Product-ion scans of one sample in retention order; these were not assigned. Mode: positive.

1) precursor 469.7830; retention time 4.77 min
133.088 = 999
144.079 = 610
177.114 = 566
233.068 = 283
251.080 = 250
221.137 = 217
167.072 = 194
209.084 = 179
447.240 = 170
120.082 = 169
166.091 = 167
240.111 = 156
284.141 = 149
345.184 = 141
305.162 = 138
146.095 = 136
287.152 = 136
447.738 = 136
188.100 = 135
271.133 = 134
134.092 = 131
467.229 = 125
277.098 = 122
265.167 = 121
261.132 = 119
315.163 = 118
142.042 = 112
331.175 = 112
453.199 = 112
174.073 = 111

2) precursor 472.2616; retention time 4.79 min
472.261 = 999
167.071 = 286
469.253 = 84
209.084 = 84
177.113 = 70
133.087 = 64
469.751 = 63
144.080 = 60
470.248 = 40
218.098 = 38
210.085 = 31
345.183 = 29
166.089 = 27
168.074 = 26
277.096 = 26
240.114 = 25
131.071 = 25
447.742 = 22
177.056 = 20
321.121 = 19
409.175 = 19
347.174 = 19
196.093 = 18
233.072 = 18
419.229 = 18
207.055 = 18
163.032 = 17
169.075 = 17
138.040 = 17
122.069 = 16
217.083 = 16
346.185 = 16

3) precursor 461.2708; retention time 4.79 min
133.087 = 999
177.113 = 885
207.115 = 643
144.076 = 431
221.137 = 261
124.082 = 245
102.069 = 222
166.091 = 219
178.122 = 186
235.107 = 179
287.143 = 167
120.084 = 148
175.094 = 140
178.055 = 140
243.126 = 136
307.141 = 131
236.108 = 126
105.072 = 120
308.176 = 120
393.206 = 119
419.220 = 118
116.074 = 113
208.111 = 113
435.232 = 109
179.123 = 105
375.218 = 103
157.134 = 102
175.119 = 98
303.139 = 97
305.158 = 97
131.073 = 96
233.172 = 96

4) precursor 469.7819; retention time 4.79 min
167.072 = 999
209.082 = 339
133.087 = 182
177.112 = 167
168.075 = 135
144.079 = 132
347.169 = 123
207.056 = 72
233.071 = 72
166.092 = 70
345.181 = 68
152.049 = 64
210.086 = 62
447.238 = 61
221.142 = 60
240.112 = 59
262.146 = 53
321.112 = 51
467.253 = 49
265.110 = 45
251.082 = 44
183.075 = 44
447.747 = 44
134.088 = 42
295.109 = 41
425.229 = 41
284.142 = 39
358.074 = 38
181.040 = 36
241.091 = 36
346.187 = 36
156.075 = 35
201.116 = 34

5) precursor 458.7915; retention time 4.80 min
133.088 = 999
185.166 = 677
177.115 = 483
213.160 = 298
144.079 = 246
124.085 = 235
331.091 = 213
245.184 = 197
221.142 = 175
246.195 = 139
161.061 = 137
166.091 = 133
131.074 = 131
126.094 = 123
107.047 = 121
133.063 = 117
347.174 = 114
283.184 = 112
152.072 = 108
265.165 = 108
120.086 = 106
456.269 = 104
186.170 = 101
229.096 = 98
240.115 = 98
391.199 = 98
266.059 = 97
133.112 = 95
239.151 = 90
109.031 = 88
409.204 = 88
121.083 = 87
324.137 = 87
243.120 = 86

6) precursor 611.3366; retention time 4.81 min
611.335 = 999
470.270 = 343
345.182 = 234
343.173 = 180
133.088 = 164
344.175 = 161
486.262 = 158
346.187 = 153
608.828 = 152
609.328 = 143
437.238 = 136
608.323 = 131
471.271 = 128
487.266 = 122
481.265 = 98
173.077 = 90
261.132 = 79
393.211 = 78
609.821 = 77
525.282 = 75
120.082 = 73
463.250 = 66
488.277 = 66
279.139 = 65
289.158 = 65
111.046 = 64
401.120 = 62
131.071 = 60
277.098 = 60
485.970 = 58
159.091 = 57
470.331 = 57
349.186 = 56
174.087 = 55
228.135 = 55
331.115 = 55

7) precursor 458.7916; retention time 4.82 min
133.087 = 999
185.167 = 932
213.163 = 616
144.080 = 504
120.084 = 491
331.173 = 392
177.114 = 383
221.137 = 364
186.168 = 325
102.069 = 321
311.104 = 314
391.210 = 235
177.054 = 226
180.106 = 226
245.189 = 226
414.305 = 220
217.105 = 217
131.070 = 215
255.121 = 215
199.114 = 205
165.057 = 202
271.146 = 202
305.159 = 202
362.108 = 198
225.178 = 194
229.088 = 192
199.182 = 187
350.717 = 185
349.185 = 183
95.015 = 179
155.099 = 179
132.106 = 174
264.121 = 174
350.148 = 170
413.114 = 166

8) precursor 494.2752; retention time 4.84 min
494.274 = 999
133.088 = 92
491.263 = 80
177.114 = 56
491.768 = 55
221.137 = 27
144.079 = 25
166.093 = 21
277.095 = 20
218.103 = 20
492.266 = 19
287.155 = 17
240.114 = 16
199.101 = 15
137.067 = 15
189.044 = 14
122.067 = 12
433.157 = 12
111.045 = 12
331.217 = 11
419.228 = 11
481.537 = 11
479.249 = 11
435.233 = 11
215.144 = 10
243.117 = 10
482.262 = 10
237.097 = 10
293.142 = 10
210.113 = 10

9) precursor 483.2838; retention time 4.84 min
133.087 = 999
177.114 = 782
144.078 = 420
166.092 = 243
221.141 = 144
481.268 = 138
102.069 = 136
134.090 = 135
199.097 = 100
145.083 = 92
188.101 = 91
178.116 = 87
349.188 = 86
375.203 = 85
243.119 = 82
435.225 = 80
265.170 = 79
133.120 = 77
146.094 = 72
217.102 = 72
129.105 = 69
391.197 = 69
284.136 = 64
124.084 = 63
419.222 = 63
173.125 = 60
107.089 = 59
120.083 = 56
463.251 = 54

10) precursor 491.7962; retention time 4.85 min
133.088 = 999
177.115 = 791
144.078 = 726
166.091 = 664
221.139 = 364
277.096 = 271
218.100 = 227
188.106 = 186
122.064 = 184
180.108 = 166
240.113 = 160
437.231 = 156
227.108 = 150
469.255 = 148
490.239 = 145
174.076 = 143
229.158 = 138
124.081 = 136
419.224 = 128
479.250 = 127
447.239 = 123
189.047 = 122
262.127 = 114
480.260 = 114
178.118 = 113
463.256 = 113
155.100 = 112
321.118 = 111
120.082 = 110
435.235 = 108

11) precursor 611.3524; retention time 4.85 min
470.268 = 999
611.344 = 856
486.263 = 675
345.184 = 592
487.265 = 273
133.087 = 239
177.113 = 204
471.272 = 171
346.185 = 133
175.102 = 94
137.063 = 93
199.096 = 93
136.077 = 90
609.324 = 88
344.175 = 84
229.151 = 80
120.083 = 76
155.073 = 75
287.153 = 67
310.159 = 67
485.259 = 66
131.074 = 65
487.322 = 63
331.186 = 61
345.255 = 61
343.170 = 59
375.203 = 58
469.253 = 56
171.130 = 54
239.152 = 53
111.044 = 51
52.988 = 50
234.959 = 50
265.168 = 49
435.207 = 49
217.104 = 48

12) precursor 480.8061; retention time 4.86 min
133.088 = 999
177.113 = 516
144.079 = 477
221.140 = 189
479.251 = 171
166.091 = 143
102.068 = 124
435.223 = 111
146.095 = 110
134.090 = 101
419.228 = 99
375.207 = 95
279.177 = 90
173.129 = 88
347.169 = 86
155.098 = 84
120.082 = 81
283.174 = 81
265.161 = 79
331.243 = 68
199.097 = 66
103.055 = 63
159.098 = 62
175.098 = 62
178.115 = 61
111.074 = 58
291.173 = 52
464.255 = 52
303.141 = 51
479.182 = 49
331.173 = 48
188.107 = 48
203.074 = 48

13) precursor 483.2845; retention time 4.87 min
133.088 = 999
177.114 = 886
144.077 = 617
221.139 = 278
166.091 = 220
102.070 = 213
188.104 = 204
146.094 = 199
120.082 = 171
375.200 = 170
287.145 = 166
199.095 = 133
122.063 = 132
178.118 = 128
481.268 = 122
243.123 = 120
303.141 = 117
305.164 = 117
349.182 = 105
175.099 = 103
479.255 = 103
437.238 = 101
347.169 = 96
271.099 = 94
159.097 = 93
164.072 = 90
283.175 = 87
419.233 = 87
124.081 = 82
435.273 = 82
435.238 = 81

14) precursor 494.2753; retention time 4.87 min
494.275 = 999
491.266 = 86
177.113 = 71
491.767 = 60
133.087 = 58
144.078 = 41
492.260 = 41
166.091 = 38
221.137 = 35
492.769 = 25
120.081 = 20
251.082 = 18
188.104 = 17
328.178 = 17
264.135 = 17
277.099 = 17
359.140 = 16
233.070 = 16
249.124 = 16
129.028 = 16
242.114 = 15
331.169 = 15
161.062 = 15
175.100 = 15
213.126 = 15
375.210 = 15

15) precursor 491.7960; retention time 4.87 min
133.087 = 999
177.114 = 926
144.078 = 675
166.091 = 563
233.073 = 405
277.097 = 283
221.137 = 280
187.145 = 256
229.157 = 238
120.082 = 227
218.100 = 214
251.079 = 208
129.102 = 206
419.232 = 199
176.123 = 197
240.108 = 197
469.248 = 197
189.043 = 194
435.216 = 194
188.107 = 186
233.172 = 186
234.081 = 180
331.229 = 180
347.185 = 178
249.129 = 177
287.146 = 177
366.199 = 175
155.098 = 174
301.127 = 174
479.232 = 170

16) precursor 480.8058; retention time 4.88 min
133.087 = 999
177.114 = 765
144.079 = 325
102.070 = 211
134.095 = 209
124.082 = 208
120.082 = 199
111.077 = 193
221.136 = 188
166.096 = 167
146.100 = 160
159.093 = 154
479.244 = 154
177.058 = 149
180.106 = 149
201.123 = 145
215.140 = 145
110.076 = 144
173.126 = 142
323.239 = 132
155.099 = 130
199.095 = 119
187.092 = 116
235.113 = 115
384.233 = 111
311.196 = 110
131.073 = 109
178.136 = 109
127.053 = 107
431.270 = 106
136.077 = 105
132.083 = 100
178.117 = 97
285.155 = 92
247.097 = 91
166.059 = 88

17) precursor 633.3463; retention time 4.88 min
633.342 = 999
133.089 = 172
630.837 = 135
630.336 = 121
177.116 = 107
393.211 = 91
631.338 = 80
481.268 = 72
111.048 = 71
508.239 = 68
437.236 = 67
137.062 = 63
195.122 = 57
394.211 = 52
561.301 = 52
120.080 = 50
205.099 = 49
283.176 = 49
221.138 = 48
459.218 = 47
261.133 = 46
217.107 = 46
301.118 = 45
420.239 = 45
525.284 = 44
349.180 = 43
243.126 = 42
391.200 = 42
229.160 = 41
213.121 = 41
419.136 = 40
262.137 = 39
155.073 = 39
221.102 = 39
485.247 = 38
416.164 = 38

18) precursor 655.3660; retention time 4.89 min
655.358 = 999
652.855 = 154
652.351 = 131
133.087 = 119
653.349 = 96
305.155 = 87
349.187 = 79
155.071 = 65
177.115 = 53
261.132 = 49
437.234 = 49
243.127 = 48
199.113 = 45
166.090 = 45
242.151 = 44
331.178 = 43
481.266 = 42
95.055 = 41
459.229 = 41
652.407 = 40
131.072 = 37
333.181 = 35
569.303 = 35
229.154 = 35
630.849 = 35
199.094 = 33
653.859 = 33
375.213 = 32
175.104 = 32
157.087 = 31
401.143 = 31
419.230 = 31
371.196 = 31
373.190 = 30
185.131 = 29
424.173 = 29

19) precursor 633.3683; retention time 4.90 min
133.089 = 999
177.115 = 686
630.838 = 663
155.071 = 585
111.046 = 569
631.338 = 488
393.220 = 380
343.166 = 358
630.334 = 352
136.078 = 346
199.101 = 340
243.128 = 338
305.160 = 318
151.096 = 259
173.084 = 259
344.172 = 249
153.056 = 243
287.150 = 237
437.240 = 233
137.061 = 225
608.325 = 223
312.138 = 221
129.104 = 219
476.129 = 215
469.266 = 213
180.107 = 211
229.155 = 211
205.096 = 209
169.132 = 201
265.162 = 201
512.239 = 201
261.127 = 193
306.121 = 189
444.265 = 181
201.121 = 179
300.162 = 179

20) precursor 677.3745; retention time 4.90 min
677.372 = 999
350.137 = 261
674.357 = 193
674.867 = 156
437.241 = 151
207.115 = 139
449.205 = 135
229.160 = 125
235.109 = 125
166.090 = 123
393.207 = 118
548.290 = 108
481.269 = 102
187.112 = 98
133.089 = 97
414.192 = 89
155.072 = 88
263.105 = 84
305.157 = 82
393.238 = 82
325.116 = 81
111.047 = 78
675.378 = 78
421.217 = 75
447.224 = 75
613.336 = 75
502.266 = 74
341.657 = 70
445.204 = 70
213.127 = 67
385.224 = 67
123.050 = 67
499.757 = 67
138.097 = 66
261.133 = 66
301.118 = 63

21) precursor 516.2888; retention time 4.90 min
516.289 = 999
513.784 = 85
133.088 = 75
513.281 = 69
177.114 = 44
144.079 = 38
166.092 = 27
221.142 = 27
188.100 = 23
514.285 = 21
251.085 = 17
218.103 = 16
134.092 = 15
514.781 = 13
265.162 = 12
419.223 = 12
350.186 = 11
197.135 = 11
217.102 = 10
207.036 = 10
391.201 = 10
271.136 = 10
409.175 = 10
284.142 = 9
481.272 = 9
229.161 = 9
232.133 = 9

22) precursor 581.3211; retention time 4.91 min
581.320 = 999
233.074 = 233
524.270 = 177
516.289 = 172
120.088 = 119
196.098 = 118
129.102 = 117
215.145 = 114
524.771 = 114
502.258 = 113
174.069 = 111
513.270 = 106
180.110 = 103
278.135 = 100
187.146 = 99
277.097 = 98
513.791 = 96
418.193 = 95
414.208 = 94
186.122 = 92
516.817 = 92
502.752 = 91
207.055 = 87
214.153 = 85
305.109 = 84
449.211 = 84
192.056 = 81
280.184 = 81
579.233 = 81
579.360 = 81
259.088 = 80
132.080 = 78
538.251 = 77
579.314 = 75
229.154 = 74
145.024 = 70

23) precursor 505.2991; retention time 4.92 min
133.087 = 999
177.114 = 856
144.079 = 416
221.142 = 318
166.092 = 229
102.071 = 155
124.082 = 129
155.101 = 98
287.147 = 97
479.249 = 95
131.072 = 87
419.229 = 83
243.121 = 74
178.117 = 73
175.099 = 69
134.092 = 69
435.227 = 64
481.262 = 60
146.096 = 59
117.095 = 57
305.160 = 56
120.081 = 55
222.146 = 54
219.125 = 53
199.097 = 53
331.175 = 52
309.198 = 51
265.171 = 49

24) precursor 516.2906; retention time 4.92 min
516.290 = 999
513.780 = 55
133.088 = 54
177.114 = 50
513.280 = 47
144.079 = 46
514.281 = 22
514.787 = 17
166.091 = 13
221.141 = 13
233.070 = 12
178.116 = 11
111.046 = 10
199.094 = 10
188.109 = 9
391.199 = 8
210.121 = 8
331.175 = 8
305.161 = 8
277.099 = 7
240.114 = 7
251.086 = 7
349.186 = 6
159.096 = 6
131.074 = 6
419.230 = 6

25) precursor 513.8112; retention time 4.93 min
133.088 = 999
177.114 = 886
144.079 = 658
166.091 = 514
221.142 = 475
188.105 = 257
277.097 = 166
178.115 = 155
287.153 = 148
218.099 = 143
174.074 = 136
233.072 = 131
435.228 = 130
196.086 = 125
102.070 = 124
491.266 = 124
365.146 = 122
305.160 = 115
251.086 = 115
469.255 = 114
331.179 = 109
265.162 = 109
479.247 = 105
135.103 = 103
145.021 = 102
189.049 = 100
491.772 = 97
492.271 = 97
271.132 = 96

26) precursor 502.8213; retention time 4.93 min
133.088 = 999
177.114 = 450
144.078 = 309
221.141 = 201
166.093 = 150
102.069 = 135
124.081 = 123
155.103 = 121
178.117 = 98
188.105 = 76
435.227 = 76
501.265 = 73
131.072 = 71
146.096 = 67
265.165 = 63
134.093 = 58
331.178 = 57
136.077 = 56
481.276 = 55
419.229 = 54
349.183 = 54
391.200 = 54
175.097 = 49
479.251 = 47
283.178 = 47
243.122 = 45
375.199 = 42
303.140 = 40

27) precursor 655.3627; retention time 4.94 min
655.359 = 999
652.354 = 269
133.089 = 154
393.212 = 95
437.241 = 93
653.349 = 90
305.161 = 88
155.069 = 82
481.271 = 74
652.855 = 72
137.061 = 60
349.191 = 57
177.114 = 56
526.306 = 53
331.174 = 52
261.129 = 48
129.107 = 47
120.084 = 44
166.094 = 44
135.076 = 43
394.216 = 40
438.249 = 38
307.175 = 37
217.157 = 36
233.094 = 36
273.119 = 36
199.101 = 35
653.849 = 35
245.140 = 34
504.274 = 34
652.259 = 33
569.328 = 33
221.129 = 33
230.115 = 33
427.295 = 32
318.154 = 32

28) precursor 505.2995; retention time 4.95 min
133.088 = 999
177.116 = 602
144.079 = 384
166.092 = 274
124.085 = 180
102.069 = 141
131.070 = 139
221.138 = 137
435.221 = 136
134.093 = 124
479.255 = 119
120.084 = 105
155.106 = 99
287.153 = 96
394.217 = 88
265.167 = 83
175.097 = 81
375.203 = 75
263.178 = 69
243.129 = 67
178.119 = 63
505.300 = 63
122.067 = 62
146.098 = 62
151.093 = 61
393.208 = 60
419.187 = 59
215.091 = 59
168.108 = 57
135.105 = 57
261.134 = 56
159.098 = 56
305.159 = 55

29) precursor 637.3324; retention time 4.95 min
344.177 = 999
343.170 = 439
637.331 = 389
469.264 = 247
345.180 = 224
512.245 = 147
470.269 = 73
513.250 = 58
346.184 = 44
271.146 = 32
468.251 = 24
471.268 = 20

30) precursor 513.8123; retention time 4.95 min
133.088 = 999
177.114 = 692
144.080 = 478
166.093 = 292
221.140 = 230
155.100 = 220
124.084 = 206
218.105 = 204
265.165 = 200
491.774 = 175
188.108 = 161
131.073 = 149
102.068 = 138
161.063 = 134
146.093 = 129
497.234 = 129
175.099 = 126
202.116 = 123
259.081 = 123
215.182 = 122
262.126 = 122
155.082 = 121
277.102 = 116
205.104 = 115
491.275 = 113
233.077 = 109

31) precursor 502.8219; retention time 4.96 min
133.089 = 999
177.116 = 507
144.078 = 437
221.141 = 304
102.070 = 236
124.083 = 232
347.169 = 232
166.091 = 207
110.073 = 193
500.266 = 161
120.080 = 140
393.212 = 131
155.101 = 130
375.202 = 125
331.189 = 118
257.152 = 115
233.075 = 112
269.091 = 112
111.044 = 110
134.092 = 110
204.065 = 109
360.174 = 108
229.153 = 106
189.045 = 99
419.229 = 97
167.105 = 96
291.117 = 95
501.265 = 95

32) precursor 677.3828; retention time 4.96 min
677.373 = 999
133.088 = 137
674.870 = 86
675.371 = 83
674.364 = 69
675.867 = 61
525.293 = 59
177.114 = 57
349.184 = 54
481.271 = 53
393.213 = 36
261.131 = 35
305.162 = 34
437.242 = 32
155.078 = 31
482.284 = 29
199.098 = 28
137.064 = 27
652.836 = 27
394.221 = 26
243.125 = 26
283.181 = 25
421.223 = 25
371.165 = 25
177.057 = 24
350.139 = 24
306.163 = 24
335.160 = 23
144.079 = 23
207.110 = 22
229.158 = 22
113.060 = 22
134.091 = 22
479.258 = 22
120.079 = 21
449.202 = 21

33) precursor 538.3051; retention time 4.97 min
538.305 = 999
177.116 = 77
133.088 = 54
535.299 = 52
535.798 = 46
144.079 = 39
166.092 = 25
221.140 = 23
536.301 = 18
188.103 = 16
536.795 = 12
391.196 = 8
419.231 = 8
199.100 = 7
122.067 = 7
277.096 = 7
365.158 = 7
210.117 = 7

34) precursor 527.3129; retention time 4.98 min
133.088 = 999
177.115 = 699
144.079 = 400
221.140 = 220
166.091 = 181
124.084 = 128
102.070 = 114
178.120 = 99
155.103 = 90
199.096 = 88
175.099 = 83
134.092 = 70
229.158 = 65
349.187 = 57
188.105 = 56
331.176 = 55
525.293 = 53
375.202 = 53
265.169 = 52
146.095 = 52
479.256 = 51
117.095 = 49
507.286 = 47
393.213 = 43
463.258 = 43
419.233 = 42
437.243 = 42
185.130 = 41

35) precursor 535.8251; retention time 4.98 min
133.088 = 999
177.115 = 756
144.079 = 691
166.091 = 341
221.141 = 251
188.106 = 148
265.170 = 141
134.091 = 97
124.086 = 97
131.071 = 89
277.100 = 86
240.112 = 76
391.200 = 68
155.101 = 66
419.235 = 65
262.128 = 62
175.097 = 62
218.101 = 61
523.280 = 61
525.298 = 61
393.212 = 57

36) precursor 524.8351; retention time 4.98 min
133.089 = 999
177.115 = 599
144.079 = 384
166.092 = 168
221.141 = 154
102.070 = 152
124.083 = 114
523.281 = 107
188.105 = 103
131.072 = 71
155.102 = 67
134.092 = 63
175.099 = 59
178.117 = 55
146.094 = 54
199.098 = 52
265.167 = 49
89.062 = 45
199.122 = 43
331.179 = 42
435.227 = 42
287.151 = 42
349.187 = 38
393.212 = 38
347.170 = 35
223.161 = 34
243.124 = 34
168.107 = 30
117.091 = 30

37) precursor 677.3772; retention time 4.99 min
677.377 = 999
133.088 = 178
177.113 = 110
674.367 = 110
674.866 = 96
675.377 = 94
349.191 = 79
155.073 = 66
525.285 = 65
481.270 = 61
111.046 = 57
305.164 = 53
302.107 = 48
438.250 = 46
261.133 = 45
488.219 = 44
243.125 = 41
113.061 = 41
175.099 = 40
526.293 = 40
653.342 = 38
546.298 = 37
219.126 = 36
375.212 = 33
389.180 = 32
229.159 = 31
437.233 = 31
675.867 = 31
259.103 = 31
137.063 = 30
187.126 = 30
239.153 = 30
199.101 = 29
173.076 = 29
217.105 = 29
393.220 = 29

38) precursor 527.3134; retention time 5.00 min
133.088 = 999
177.115 = 740
144.079 = 427
221.142 = 242
166.092 = 209
102.070 = 145
134.092 = 121
124.083 = 111
178.117 = 95
155.103 = 91
525.294 = 80
157.138 = 78
523.279 = 72
391.196 = 70
188.103 = 69
463.255 = 68
175.098 = 59
131.073 = 58
507.282 = 54
265.168 = 53
419.229 = 51
349.195 = 49
287.152 = 42
146.096 = 42
375.206 = 42
239.154 = 41
479.254 = 41
283.180 = 40
393.216 = 39
284.201 = 38

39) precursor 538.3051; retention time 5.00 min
538.305 = 999
144.079 = 58
133.088 = 56
177.115 = 54
535.797 = 44
535.296 = 41
166.093 = 23
188.105 = 19
536.293 = 17
134.090 = 12
221.142 = 10
536.791 = 9
131.073 = 8
196.092 = 6
277.100 = 6
375.201 = 6
122.065 = 6
243.124 = 6
513.280 = 6
265.171 = 6
233.074 = 5
174.072 = 5
525.300 = 5

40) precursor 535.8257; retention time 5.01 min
133.088 = 999
144.079 = 691
177.115 = 681
166.093 = 398
221.140 = 315
102.071 = 139
375.199 = 126
328.172 = 122
287.150 = 116
240.115 = 101
218.100 = 101
189.043 = 99
188.104 = 92
251.088 = 91
419.232 = 91
233.074 = 89
175.098 = 87
196.090 = 86
178.122 = 83
265.170 = 81
124.082 = 78
146.091 = 77
277.101 = 74
507.291 = 74
331.183 = 73
262.121 = 72
303.120 = 72

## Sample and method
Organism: Homo sapiens
MS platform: maXis
Study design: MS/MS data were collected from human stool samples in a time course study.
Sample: material: stool; method: maXis instrument, MS/MS
Dataset: Human Stool Study from Human Stool
Repository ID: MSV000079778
